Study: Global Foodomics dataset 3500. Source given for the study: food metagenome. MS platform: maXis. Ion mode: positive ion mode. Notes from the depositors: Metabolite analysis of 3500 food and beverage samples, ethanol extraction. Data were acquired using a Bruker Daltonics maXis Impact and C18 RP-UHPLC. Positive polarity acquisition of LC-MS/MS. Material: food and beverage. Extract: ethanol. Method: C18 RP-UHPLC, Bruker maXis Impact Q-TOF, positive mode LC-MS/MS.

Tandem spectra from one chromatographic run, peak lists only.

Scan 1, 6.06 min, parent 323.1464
209.1523 / 18, 210.1524 / 5, 251.1242 / 42, 323.1485 / 100

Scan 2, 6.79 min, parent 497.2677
120.9653 / 8, 195.0038 / 9, 337.2051 / 7, 337.2764 / 29, 338.2831 / 5,
377.2682 / 4, 439.2209 / 14, 457.2334 / 100, 458.2385 / 11, 473.1983 / 32,
474.2024 / 9, 475.2082 / 5

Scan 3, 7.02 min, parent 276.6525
104.1079 / 52, 112.9906 / 11, 124.9986 / 26, 131.0008 / 32, 139.0303 / 13,
149.0108 / 18, 154.9412 / 16, 162.9494 / 17, 167.0209 / 10, 172.9512 / 18,
180.9576 / 19, 184.0719 / 100, 190.9593 / 11, 198.9681 / 26, 210.9686 / 17,
216.9799 / 29, 228.9821 / 15

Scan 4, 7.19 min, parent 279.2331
81.0711 / 9, 86.0950 / 9, 95.0880 / 11, 104.1077 / 47, 112.9908 / 18,
124.9999 / 22, 131.0008 / 18, 136.9314 / 15, 139.0300 / 12, 149.0103 / 24,
154.9426 / 20, 162.9483 / 12, 166.0621 / 6, 172.9525 / 18, 180.9569 / 25,
184.0730 / 100, 190.9631 / 14, 198.9675 / 22, 210.9660 / 8, 216.9801 / 31,
228.9781 / 24, 254.9930 / 7

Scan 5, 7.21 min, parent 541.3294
104.1074 / 21, 146.9810 / 8, 184.0718 / 5, 339.2900 / 7, 485.2639 / 40,
486.2672 / 8, 504.3472 / 5, 539.3186 / 100, 541.3232 / 7

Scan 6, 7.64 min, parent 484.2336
165.0901 / 13, 189.0909 / 7, 207.1021 / 100, 208.1059 / 17, 231.1011 / 16,
249.1123 / 12

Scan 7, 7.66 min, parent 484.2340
165.0903 / 14, 189.0918 / 11, 207.1015 / 100, 208.1052 / 16, 231.1022 / 15,
249.1116 / 10

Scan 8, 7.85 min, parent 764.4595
89.0589 / 6, 133.0866 / 18, 177.1127 / 9, 184.0755 / 10, 270.3148 / 15,
307.2620 / 39, 308.2694 / 14, 309.2773 / 28, 310.2837 / 9, 331.1771 / 8,
393.2029 / 6, 437.2410 / 6, 481.2626 / 7, 761.4518 / 13, 761.5036 / 6,
761.9388 / 13, 762.4274 / 6, 762.9353 / 6, 764.4535 / 100

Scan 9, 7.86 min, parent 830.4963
89.0589 / 8, 109.1008 / 4, 121.0990 / 4, 133.0843 / 16, 155.0748 / 4,
177.1123 / 9, 221.1398 / 4, 261.1306 / 5, 263.2409 / 5, 307.2643 / 53,
308.2611 / 7, 309.2809 / 35, 310.2838 / 4, 437.2367 / 4, 481.2562 / 8,
525.2900 / 8, 827.4838 / 14, 827.9891 / 12, 828.4907 / 10, 830.4921 / 100

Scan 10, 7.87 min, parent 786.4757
89.0612 / 6, 123.1180 / 8, 133.0853 / 16, 177.1119 / 7, 184.0342 / 5,
184.0725 / 100, 185.0739 / 8, 199.0951 / 4, 263.2374 / 5, 287.1547 / 7,
307.2613 / 49, 308.2680 / 13, 309.2765 / 23, 310.2822 / 7, 393.2145 / 7,
437.2362 / 7, 481.2621 / 6, 603.5425 / 7, 783.4569 / 22, 783.9572 / 16,
784.4631 / 13, 784.9548 / 5

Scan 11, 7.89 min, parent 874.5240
89.0582 / 9, 133.0863 / 18, 155.0708 / 4, 177.1120 / 14, 261.1289 / 4,
305.1551 / 4, 307.2637 / 60, 308.2667 / 10, 309.2796 / 21, 310.2819 / 7,
393.2083 / 4, 419.2287 / 4, 437.2337 / 10, 481.2532 / 7, 525.2952 / 5,
569.3129 / 7, 609.3112 / 4, 852.5157 / 4, 871.5058 / 8, 872.0143 / 14,
872.5190 / 10, 874.5174 / 100

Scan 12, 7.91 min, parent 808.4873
89.0608 / 9, 133.0856 / 18, 155.0742 / 3, 175.0949 / 3, 177.1137 / 7,
184.0746 / 7, 261.1329 / 4, 305.1569 / 5, 307.2627 / 47, 308.2682 / 14,
309.2779 / 24, 310.2784 / 3, 349.1874 / 3, 375.2061 / 4, 481.2603 / 5,
525.2853 / 5, 742.9419 / 3, 786.4670 / 3, 805.4725 / 11, 805.9564 / 7,
806.4680 / 6, 808.4786 / 100

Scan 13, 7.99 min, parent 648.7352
89.0603 / 18, 133.0867 / 23, 155.0706 / 8, 177.1127 / 13, 184.0744 / 24,
283.1743 / 6, 283.2656 / 11, 309.2788 / 100, 310.2801 / 20, 311.2887 / 7,
349.1845 / 9, 393.2004 / 9, 437.2360 / 13, 481.2624 / 20, 481.3524 / 6,
482.2682 / 9, 525.2914 / 19, 569.3135 / 16, 570.3132 / 5, 613.3419 / 12,
614.3380 / 7, 624.3209 / 11

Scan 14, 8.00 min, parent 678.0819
89.0604 / 10, 133.0853 / 15, 177.1118 / 11, 247.2447 / 7, 265.2475 / 8,
283.2607 / 6, 309.2798 / 100, 310.2821 / 23, 349.1800 / 9, 393.2107 / 6,
437.2354 / 7, 481.2646 / 15, 525.2878 / 26, 569.3146 / 17, 569.4068 / 6,
569.6265 / 6, 570.3152 / 7, 613.3421 / 16, 613.4326 / 5, 614.3448 / 5,
657.3666 / 13, 676.3978 / 14

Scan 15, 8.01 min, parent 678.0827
89.0593 / 17, 131.0690 / 5, 133.0851 / 20, 177.1132 / 9, 283.2648 / 6,
307.2622 / 6, 309.2795 / 100, 310.2832 / 21, 311.2878 / 4, 349.1875 / 5,
393.2123 / 7, 437.2330 / 8, 481.2565 / 13, 525.2887 / 18, 526.2856 / 4,
569.3130 / 15, 613.3391 / 10, 657.3757 / 6, 676.4064 / 5

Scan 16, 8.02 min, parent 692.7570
89.0604 / 7, 133.0858 / 26, 177.1125 / 5, 243.1187 / 5, 265.2538 / 7,
305.1553 / 5, 309.2786 / 100, 310.2826 / 23, 349.1839 / 7, 393.2072 / 8,
437.2299 / 6, 481.2639 / 11, 482.2636 / 4, 525.2890 / 15, 526.2930 / 6,
569.3143 / 9, 570.3197 / 5, 613.3450 / 11, 614.3506 / 4, 657.3708 / 6

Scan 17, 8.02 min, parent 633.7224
109.1001 / 6, 121.1001 / 8, 133.0858 / 21, 177.1143 / 8, 247.2438 / 5,
265.2551 / 8, 283.2635 / 8, 305.1559 / 6, 309.2795 / 100, 310.2810 / 28,
349.1833 / 6, 393.2054 / 8, 437.2365 / 16, 438.2367 / 6, 481.2651 / 17,
482.2767 / 7, 525.2864 / 27, 526.2834 / 7, 569.3109 / 19, 569.4066 / 8,
613.3402 / 6, 624.3391 / 8

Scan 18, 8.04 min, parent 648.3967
89.0600 / 13, 124.9996 / 5, 133.0871 / 15, 155.0689 / 4, 177.1130 / 6,
184.0729 / 100, 185.0791 / 7, 261.1307 / 5, 265.2507 / 5, 283.2617 / 4,
305.1541 / 5, 309.2784 / 82, 310.2837 / 27, 349.1836 / 5, 393.2106 / 6,
437.2309 / 7, 481.2613 / 13, 482.2569 / 4, 525.2850 / 15, 569.3130 / 15,
570.3206 / 5, 613.3493 / 10

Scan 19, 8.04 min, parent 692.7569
89.0599 / 8, 133.0848 / 22, 135.1144 / 6, 144.0774 / 6, 175.0947 / 4,
177.1130 / 11, 265.2515 / 8, 266.2551 / 4, 309.2796 / 100, 310.2852 / 20,
349.1860 / 5, 393.2191 / 5, 437.2387 / 11, 481.2644 / 11, 525.2867 / 11,
526.2944 / 6, 569.3161 / 9, 613.3412 / 13, 677.7296 / 4

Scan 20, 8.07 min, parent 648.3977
87.0440 / 4, 89.0577 / 6, 121.1012 / 5, 133.0838 / 14, 177.1109 / 7,
184.0735 / 26, 265.2529 / 13, 305.1564 / 6, 309.2788 / 100, 310.2812 / 27,
349.1852 / 4, 393.2142 / 8, 437.2311 / 9, 481.2608 / 13, 482.2669 / 4,
525.2877 / 15, 526.2874 / 4, 569.3181 / 13, 613.3387 / 8

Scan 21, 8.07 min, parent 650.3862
89.0607 / 10, 133.0851 / 22, 177.1109 / 13, 184.0724 / 26, 265.2545 / 7,
309.2793 / 100, 310.2795 / 19, 349.1863 / 7, 393.2152 / 9, 437.2288 / 7,
481.2591 / 14, 482.2669 / 6, 525.2880 / 18, 526.2906 / 5, 569.3160 / 13,
569.4006 / 5, 613.3428 / 8, 633.3692 / 5, 648.0449 / 18, 648.3756 / 24,
648.7076 / 12, 650.3808 / 68

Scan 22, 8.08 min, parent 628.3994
89.0595 / 18, 133.0867 / 29, 135.1141 / 5, 177.1126 / 8, 265.2495 / 8,
309.2791 / 100, 310.2818 / 16, 481.2639 / 5, 525.2896 / 8, 569.3077 / 4,
606.0206 / 5

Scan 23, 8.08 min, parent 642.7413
87.0442 / 5, 89.0596 / 14, 121.1002 / 5, 133.0849 / 34, 135.1147 / 4,
155.0701 / 4, 177.1121 / 12, 265.2529 / 6, 309.2787 / 100, 310.2821 / 22,
523.2695 / 4, 525.2874 / 6, 537.9380 / 6, 569.3196 / 5, 620.7000 / 7

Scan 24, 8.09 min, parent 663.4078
89.0610 / 7, 133.0854 / 21, 177.1104 / 6, 247.2397 / 4, 265.2531 / 10,
305.1519 / 5, 309.2786 / 100, 310.2839 / 21, 393.2117 / 7, 437.2362 / 8,
481.2643 / 10, 525.2908 / 11, 569.3142 / 10, 613.3390 / 8

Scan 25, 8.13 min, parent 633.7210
89.0603 / 6, 121.1000 / 6, 133.0860 / 21, 177.1134 / 6, 265.2540 / 11,
305.1570 / 4, 309.2788 / 100, 310.2832 / 19, 349.1816 / 5, 437.2363 / 7,
481.2595 / 11, 525.2942 / 12, 569.3132 / 10, 613.3450 / 5

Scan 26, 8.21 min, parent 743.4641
89.0606 / 7, 133.0857 / 13, 177.1110 / 7, 265.2527 / 5, 287.1499 / 5,
309.2792 / 100, 310.2836 / 22, 437.2373 / 4, 740.4393 / 13, 740.9429 / 13,
741.4397 / 5

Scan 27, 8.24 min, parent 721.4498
89.0597 / 5, 133.0853 / 13, 177.1133 / 6, 265.2519 / 4, 309.2789 / 100,
310.2819 / 19, 718.4269 / 13, 718.9286 / 10, 719.4293 / 5

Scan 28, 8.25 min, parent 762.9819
89.0589 / 6, 133.0863 / 11, 177.1116 / 5, 309.2793 / 100, 310.2822 / 18

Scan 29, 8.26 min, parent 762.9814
133.0857 / 12, 177.1124 / 5, 265.2555 / 5, 309.2794 / 100, 310.2820 / 22,
759.4833 / 4

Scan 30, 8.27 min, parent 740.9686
89.0592 / 4, 133.0859 / 15, 177.1124 / 6, 309.2792 / 100, 310.2837 / 23

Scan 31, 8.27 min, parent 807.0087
89.0608 / 5, 133.0862 / 14, 177.1131 / 6, 309.2790 / 100, 310.2825 / 20

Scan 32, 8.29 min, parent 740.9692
89.0605 / 6, 133.0859 / 12, 177.1120 / 5, 309.2793 / 100, 310.2826 / 19

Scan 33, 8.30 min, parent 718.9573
133.0846 / 10, 177.1118 / 8, 309.2793 / 100, 310.2824 / 17, 715.4580 / 9,
716.4579 / 9

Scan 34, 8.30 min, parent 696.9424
89.0597 / 6, 133.0875 / 10, 177.1139 / 5, 265.2492 / 6, 309.2803 / 100,
310.2807 / 21, 667.4003 / 5

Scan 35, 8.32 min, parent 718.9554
89.0586 / 7, 133.0856 / 11, 155.0702 / 4, 177.1111 / 4, 309.2789 / 100,
310.2807 / 17, 481.2617 / 5, 715.4598 / 16, 716.4591 / 18

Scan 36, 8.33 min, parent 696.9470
89.0574 / 5, 133.0870 / 17, 177.1127 / 8, 265.2531 / 7, 309.2800 / 100,
310.2865 / 23, 311.2931 / 4, 519.2608 / 8, 657.4500 / 4

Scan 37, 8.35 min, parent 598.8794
95.0872 / 8, 99.0417 / 7, 109.1001 / 12, 123.1162 / 4, 129.0540 / 5,
133.0856 / 17, 155.0708 / 9, 177.1095 / 8, 297.2774 / 6, 303.1406 / 5,
307.2623 / 100, 308.2417 / 5, 308.2677 / 18, 309.2768 / 12, 393.2075 / 5,
479.2448 / 5

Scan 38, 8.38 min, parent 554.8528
81.0714 / 5, 89.0593 / 8, 95.0842 / 12, 119.0908 / 6, 121.1024 / 5,
133.0846 / 13, 161.1357 / 6, 165.1646 / 5, 177.1098 / 4, 245.2295 / 6,
263.2394 / 7, 305.1555 / 7, 307.2638 / 100, 308.2647 / 25, 349.1818 / 6,
479.2458 / 5

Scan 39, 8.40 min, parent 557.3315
89.0587 / 6, 95.0844 / 9, 109.1000 / 4, 133.0845 / 6, 263.2410 / 5,
307.2642 / 41, 308.2652 / 11, 554.3699 / 11, 554.8173 / 4, 555.3806 / 6,
557.3303 / 100

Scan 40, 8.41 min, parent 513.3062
95.0856 / 4, 123.1132 / 4, 133.0831 / 3, 307.2635 / 15, 308.2637 / 2,
510.2917 / 3, 510.7971 / 4, 513.3033 / 100

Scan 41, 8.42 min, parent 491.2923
307.2646 / 32, 363.1770 / 8, 488.2986 / 8, 488.7911 / 13, 491.2911 / 100

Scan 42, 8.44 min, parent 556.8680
89.0588 / 34, 133.0878 / 39, 147.1148 / 19, 307.2625 / 100, 308.2687 / 38,
353.2694 / 21, 393.2119 / 15, 554.3705 / 69, 554.8713 / 32

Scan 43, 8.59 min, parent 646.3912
89.0590 / 1, 133.0847 / 2, 177.1148 / 1, 184.0752 / 2, 309.2794 / 28,
310.2837 / 4, 311.2938 / 4, 312.3008 / 2, 349.1841 / 1, 393.2110 / 1,
437.2297 / 1, 479.2422 / 2, 643.8928 / 1, 644.3693 / 1, 646.3909 / 100

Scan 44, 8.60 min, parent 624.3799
309.2790 / 5, 540.0068 / 11, 622.0299 / 100, 624.3774 / 19

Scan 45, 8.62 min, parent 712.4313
89.0588 / 2, 133.0867 / 2, 309.2799 / 35, 310.2809 / 7, 481.2675 / 1,
709.4195 / 2, 709.9225 / 1, 712.4307 / 100

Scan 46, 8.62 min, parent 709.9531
133.0865 / 7, 177.1109 / 4, 309.2799 / 100, 310.2852 / 29, 435.2238 / 5

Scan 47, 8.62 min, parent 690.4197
133.0862 / 2, 309.2802 / 30, 310.2821 / 7, 690.4172 / 100

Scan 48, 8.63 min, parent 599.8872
133.0833 / 5, 309.2795 / 100, 310.2846 / 21, 311.2856 / 5, 435.2200 / 5

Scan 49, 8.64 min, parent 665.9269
133.0856 / 6, 309.2797 / 100, 310.2832 / 21

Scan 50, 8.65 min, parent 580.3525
121.1021 / 1, 287.1444 / 2, 305.1559 / 2, 309.2786 / 25, 310.2823 / 6,
311.2922 / 2, 577.3438 / 2, 577.8481 / 3, 580.3522 / 100

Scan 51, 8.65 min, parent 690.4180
133.0877 / 4, 144.0754 / 3, 177.1121 / 5, 309.2789 / 61, 310.2831 / 14,
311.2823 / 4, 393.2093 / 3, 624.3713 / 5, 646.3880 / 3, 687.9294 / 3,
690.4170 / 100

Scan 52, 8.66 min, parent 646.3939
133.0861 / 1, 309.2794 / 25, 310.2842 / 6, 646.3911 / 100

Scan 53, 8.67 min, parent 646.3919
133.0854 / 2, 309.2796 / 27, 310.2827 / 7, 646.3914 / 100

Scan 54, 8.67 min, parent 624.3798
309.2795 / 27, 310.2828 / 6, 477.9900 / 3, 540.0063 / 7, 622.0302 / 66,
624.3781 / 100

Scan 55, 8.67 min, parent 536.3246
283.2612 / 7, 309.2782 / 41, 310.2820 / 6, 311.2870 / 3, 533.3143 / 4,
536.3268 / 100

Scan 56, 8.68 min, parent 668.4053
89.0609 / 4, 133.0869 / 12, 177.1134 / 6, 309.2802 / 100, 310.2843 / 22,
311.2863 / 4, 602.3635 / 12, 602.8746 / 6, 603.3799 / 5, 668.4031 / 45

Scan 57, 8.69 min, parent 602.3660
309.2795 / 25, 310.2832 / 6, 599.3575 / 1, 602.3649 / 100

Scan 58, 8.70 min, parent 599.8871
89.0596 / 4, 133.0851 / 6, 309.2797 / 100, 310.2828 / 23

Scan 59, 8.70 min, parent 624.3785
309.2794 / 16, 477.9908 / 4, 540.0074 / 10, 622.0306 / 100, 624.3785 / 26

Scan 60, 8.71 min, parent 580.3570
309.2800 / 27, 310.2834 / 7, 577.3456 / 1, 580.3523 / 100

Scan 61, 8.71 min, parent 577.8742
133.0861 / 5, 309.2794 / 100, 310.2831 / 20

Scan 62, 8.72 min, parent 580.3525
133.0858 / 1, 309.2797 / 24, 310.2832 / 6, 577.3458 / 1, 577.8417 / 1,
580.3517 / 100

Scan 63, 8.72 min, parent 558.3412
133.0857 / 1, 309.2796 / 31, 310.2827 / 7, 555.3309 / 2, 555.8333 / 1,
558.3386 / 100
